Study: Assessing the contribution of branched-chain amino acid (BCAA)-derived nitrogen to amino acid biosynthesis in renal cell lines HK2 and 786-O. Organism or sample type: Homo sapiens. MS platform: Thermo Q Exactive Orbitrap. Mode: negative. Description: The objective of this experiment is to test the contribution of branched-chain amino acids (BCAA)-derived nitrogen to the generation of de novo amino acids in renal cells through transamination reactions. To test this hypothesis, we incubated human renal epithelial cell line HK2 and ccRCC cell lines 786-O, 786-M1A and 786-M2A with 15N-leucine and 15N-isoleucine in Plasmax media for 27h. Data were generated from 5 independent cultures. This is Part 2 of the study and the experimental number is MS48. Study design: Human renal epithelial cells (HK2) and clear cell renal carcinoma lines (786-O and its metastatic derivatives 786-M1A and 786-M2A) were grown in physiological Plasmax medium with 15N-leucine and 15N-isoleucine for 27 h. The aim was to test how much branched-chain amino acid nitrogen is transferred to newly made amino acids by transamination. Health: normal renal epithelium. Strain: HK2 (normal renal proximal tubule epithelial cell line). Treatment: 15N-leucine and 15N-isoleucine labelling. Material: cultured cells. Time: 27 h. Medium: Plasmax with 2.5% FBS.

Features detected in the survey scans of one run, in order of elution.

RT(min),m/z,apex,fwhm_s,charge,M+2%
5.45,243.061,1.9e5,18,-,-
5.47,124.121,2.3e5,5,-,-
5.47,158.851,7.0e4,27,-,-
5.50,247.783,1.0e5,20,-,-
5.50,400.867,8.8e4,36,-,-
5.52,334.895,1.6e5,35,-,-
5.52,146.082,7.4e4,20,-,-
5.54,160.849,8.9e4,26,-,-
5.56,167.851,8.8e5,21,-,-
5.56,222.764,5.0e5,22,-,-
5.56,171.847,3.9e5,19,-,-
5.56,224.762,3.7e5,22,-,-
5.56,300.008,2.5e5,22,-,-
5.56,258.781,2.2e5,18,-,-
5.56,249.781,1.9e5,19,-,-
5.56,260.780,1.2e5,18,-,-
5.56,251.779,1.0e5,22,-,-
5.56,226.760,1.0e5,22,-,-
5.58,332.858,3.5e5,40,1,-
5.58,302.006,2.4e5,26,1,-
5.58,256.784,1.2e5,19,-,-
5.58,258.981,1.2e5,16,-,-
5.58,255.881,9.4e4,41,-,-
5.58,312.913,8.1e4,36,-,-
5.58,268.924,6.6e4,30,-,-
5.60,252.883,8.4e5,37,-,-
5.60,117.068,3.4e5,17,-,-
5.60,220.766,2.1e5,22,-,-
5.62,103.999,3.9e5,25,-,-
5.62,260.979,1.1e5,18,-,-
5.62,256.878,6.0e4,36,-,-
5.65,80.917,1.0e6,14,-,-
5.65,254.881,8.8e5,38,-,-
5.65,78.919,8.0e5,25,-,-
5.65,142.917,5.9e5,12,-,-
5.65,140.919,5.7e5,24,-,-
5.65,330.861,3.7e5,35,1,-
5.65,290.036,9.8e4,15,-,-
5.65,253.883,9.0e4,40,-,-
5.65,264.160,6.9e4,215,-,-
5.67,76.970,2.1e5,17,-,-
5.67,267.747,8.3e4,19,-,-
5.67,221.149,8.2e4,232,-,-
5.67,269.745,7.2e4,19,-,-
5.67,313.004,7.0e4,12,-,-
5.69,142.917,6.3e5,17,-,-
5.69,129.092,5.9e5,18,-,-
5.69,117.068,4.0e5,5,-,-
5.71,214.832,3.7e5,13,-,-
5.71,165.894,3.4e5,26,-,-
5.71,163.896,3.3e5,26,-,-
5.71,220.007,7.4e4,22,-,-
5.71,315.001,7.2e4,13,-,-
5.73,132.867,3.4e5,4,-,-
5.73,182.824,1.6e5,19,-,-
5.73,184.822,1.1e5,14,-,-
5.73,180.826,1.0e5,19,-,-
5.73,164.114,7.9e4,18,-,-
5.75,80.917,8.5e5,14,-,-
5.75,125.900,6.4e5,17,-,-
5.75,223.798,2.7e5,12,-,-
5.75,127.897,2.6e5,17,-,-
5.75,221.800,2.2e5,12,-,-
5.75,145.123,1.9e5,52,-,-
5.75,225.795,1.6e5,12,-,-
5.75,298.086,1.3e5,17,-,-
5.75,263.182,1.2e5,14,-,-
5.75,271.232,1.2e5,12,-,-
5.75,208.104,7.5e4,14,-,-
5.78,117.068,4.6e5,11,1,-
5.78,98.967,2.8e5,6,-,-
5.78,85.029,2.6e5,14,-,-
5.80,176.817,3.9e5,18,-,-
5.80,96.977,2.2e5,32,-,-
5.80,123.115,2.0e5,23,-,-
5.82,174.030,1.2e5,11,-,-
5.82,352.861,5.6e4,9,-,-
5.84,178.815,6.5e5,18,-,-
5.84,129.092,5.8e5,15,-,-
5.84,167.836,4.9e5,4,-,-
5.84,180.926,1.0e5,13,-,-
5.84,216.780,7.1e4,14,-,-
5.84,182.810,6.5e4,18,-,-
5.86,180.812,2.8e5,19,-,-
5.86,182.080,2.3e5,11,-,-
5.86,138.875,1.9e5,15,-,-
5.86,246.897,8.5e4,11,-,-
5.86,184.077,7.1e4,11,-,-
5.88,136.877,1.8e5,14,-,-
5.88,207.102,1.2e5,217,-,-
5.88,211.786,1.0e5,15,-,-
5.88,140.872,8.1e4,11,-,-
5.88,286.890,6.2e4,11,-,-
5.88,214.783,6.1e4,14,-,-
5.88,121.944,6.1e4,19,-,-
5.90,213.783,1.7e5,13,-,-
5.90,215.781,1.4e5,14,-,-
5.90,198.892,7.4e4,11,-,-
5.92,157.123,1.0e6,34,-,-
5.92,119.947,1.5e5,28,-,-
